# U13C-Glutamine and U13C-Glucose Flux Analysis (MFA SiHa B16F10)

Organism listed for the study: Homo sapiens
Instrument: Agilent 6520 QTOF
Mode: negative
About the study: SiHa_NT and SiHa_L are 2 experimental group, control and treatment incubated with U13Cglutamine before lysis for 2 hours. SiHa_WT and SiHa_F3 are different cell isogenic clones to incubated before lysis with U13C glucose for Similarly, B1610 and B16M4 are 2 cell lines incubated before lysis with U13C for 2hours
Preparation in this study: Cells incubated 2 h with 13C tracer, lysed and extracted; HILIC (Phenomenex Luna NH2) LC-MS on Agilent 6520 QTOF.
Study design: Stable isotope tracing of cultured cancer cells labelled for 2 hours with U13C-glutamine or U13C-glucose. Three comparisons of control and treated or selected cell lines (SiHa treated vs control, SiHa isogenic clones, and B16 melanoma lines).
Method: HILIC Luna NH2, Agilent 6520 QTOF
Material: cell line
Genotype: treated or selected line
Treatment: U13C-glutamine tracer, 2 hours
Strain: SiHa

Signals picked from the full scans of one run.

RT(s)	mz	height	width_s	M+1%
1411	194.937	5.5e3	140	-
1412	258.922	2.2e4	416	-
1412	578.816	1.6e4	355	-
1412	656.793	6.6e3	331	-
1412	186.974	4.6e3	428	-
1417	657.793	3.5e3	338	-
1418	760.767	3.6e3	337	-
1419	337.899	2.8e4	379	-
1425	396.866	7.2e4	381	-
1435	413.861	5.3e3	10	-
1438	413.855	4.9e3	15	-
1442	270.882	4.7e3	92	-
1446	196.904	3.6e3	12	-
1452	413.825	5.4e3	10	-
1455	414.874	1.9e4	384	-
1468	457.832	7.7e3	337	-
1475	413.856	5.5e3	31	-
1496	413.854	5.6e3	14	-
1504	413.825	5.5e3	25	-
1506	639.783	3.4e3	339	-
1511	595.791	3.2e3	81	-
1514	477.840	4.5e3	328	-
1515	275.881	3.2e3	111	-
1516	416.874	4.6e3	381	-
1519	413.873	4.9e3	23	-
1521	455.835	5.0e3	330	-
1529	399.864	4.0e3	327	-
1537	194.939	4.1e3	24	-
1540	475.842	2.0e4	338	-
1552	413.850	5.5e3	4	-
1555	415.875	5.9e3	341	-
1559	553.818	3.8e3	284	-
1567	595.786	3.7e3	68	-
1568	554.817	3.3e3	271	-
1572	413.853	5.0e3	6	-
1576	596.808	3.8e3	9	-
1577	552.818	8.8e3	317	-
1579	456.832	1.9e4	339	-
1582	306.077	5.2e3	47	-
1583	535.809	1.0e4	325	-
1583	533.812	6.4e3	322	-
1586	534.809	2.5e4	325	-
1589	474.843	5.6e4	334	-
1589	473.846	1.3e4	334	-
1590	398.864	1.6e4	382	-
1590	734.769	3.2e3	272	-
1591	173.958	2.4e4	555	-
1591	476.841	1.6e4	334	-
1594	155.948	1.5e4	516	-
1594	594.776	6.8e3	243	-
1595	413.873	5.5e3	59	-
1596	136.938	3.6e4	569	-
1599	536.807	8.6e3	325	-
1599	612.786	4.8e3	203	-
1600	413.826	6.4e3	57	-
1600	214.915	6.0e3	544	-
1600	137.937	4.2e3	376	-
1602	458.831	5.7e3	333	-
1602	491.802	3.5e3	180	-
1603	275.882	3.4e3	63	-
1603	492.801	3.4e3	167	-
1604	412.825	1.9e4	332	-
1604	196.906	4.6e3	321	-
1606	352.859	3.0e4	235	28
1606	274.882	1.6e4	382	-
1606	490.802	9.8e3	181	-
1606	550.769	4.7e3	172	-
1606	432.834	3.9e3	197	-
1607	431.835	4.5e3	214	-
1609	232.925	8.1e4	378	-
1609	310.903	4.2e4	250	22
1609	138.937	3.2e3	631	-
1609	276.881	3.2e3	106	-
1610	172.959	2.3e5	558	-
1610	154.948	1.5e5	559	-
1610	292.892	1.0e5	263	-
1610	293.892	2.1e4	258	-
1610	430.836	1.4e4	206	-
1610	354.857	6.7e3	216	26
1611	370.869	3.8e4	172	26
1611	294.890	1.7e4	269	-
1611	156.946	1.2e4	390	-
1611	312.987	4.3e3	345	-
1612	233.925	1.3e4	379	-
1612	234.923	1.1e4	434	-
1620	413.829	3.8e3	20	-
1627	174.060	3.4e3	168	-
1628	235.183	9.8e3	18	-
1628	290.060	7.0e3	20	-
1629	349.075	3.9e3	21	-
1630	211.081	4.4e4	17	15
1630	349.025	4.2e3	21	-
1631	271.102	5.9e4	18	20
1631	289.059	3.2e4	20	-
1633	59.016	3.5e4	19	-
1633	93.037	2.2e4	18	9
1633	253.021	4.1e3	438	-
1635	227.203	1.4e4	21	16
1635	416.270	3.3e3	85	41
1638	265.150	2.0e4	20	17
